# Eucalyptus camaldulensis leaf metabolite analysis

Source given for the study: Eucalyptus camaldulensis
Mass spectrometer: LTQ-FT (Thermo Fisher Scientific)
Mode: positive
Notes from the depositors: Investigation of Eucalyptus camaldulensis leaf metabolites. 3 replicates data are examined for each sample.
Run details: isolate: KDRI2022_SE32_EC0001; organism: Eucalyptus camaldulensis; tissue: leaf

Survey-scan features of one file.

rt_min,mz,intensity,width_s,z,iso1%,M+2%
33.35,524.213,2.0e4,10,-,-,-
33.35,516.245,1.6e4,10,-,-,-
33.38,385.188,2.2e4,8,-,-,-
33.38,810.903,1.8e4,13,2,56,-
33.38,529.169,1.4e4,6,-,-,-
33.38,540.613,1.1e4,22,-,-,-
33.38,464.250,1.1e4,12,-,-,-
33.40,623.102,2.2e4,8,-,-,-
33.40,440.192,1.4e4,8,-,-,-
33.40,427.194,1.2e4,6,-,-,-
33.43,601.119,7.4e4,10,1,28,-
33.43,449.108,5.9e4,11,-,-,-
33.43,471.090,2.6e4,11,-,-,-
33.43,445.205,2.2e4,12,-,-,-
33.43,440.249,1.9e4,12,-,-,-
33.43,601.095,1.6e4,10,-,-,-
33.43,535.145,1.6e4,12,-,-,-
33.43,310.094,1.5e4,5,-,-,-
33.46,385.186,5.0e4,11,-,-,-
33.49,531.281,2.7e4,11,-,-,-
33.52,329.160,6.7e4,15,1,16,-
33.52,235.177,6.1e4,36,-,-,-
33.52,310.094,3.9e4,6,-,-,-
33.52,309.998,3.8e4,80,-,-,-
33.52,518.155,3.7e4,11,2,53,-
33.52,516.190,3.4e4,13,1,21,-
33.52,481.155,3.3e4,11,-,-,-
33.52,378.025,3.1e4,41,-,-,-
33.52,1107.458,2.9e4,11,1,47,-
33.52,371.207,2.6e4,12,-,-,-
33.52,521.145,2.3e4,15,-,-,-
33.52,583.134,2.2e4,14,-,-,-
33.52,419.228,2.1e4,9,-,-,-
33.52,311.142,2.1e4,11,-,-,-
33.52,521.173,2.0e4,11,-,-,-
33.52,997.290,2.0e4,11,1,44,-
33.52,1014.315,1.9e4,9,-,-,-
33.52,467.153,1.8e4,7,-,-,-
33.52,1019.270,1.8e4,11,1,73,-
33.52,393.189,1.7e4,11,-,-,-
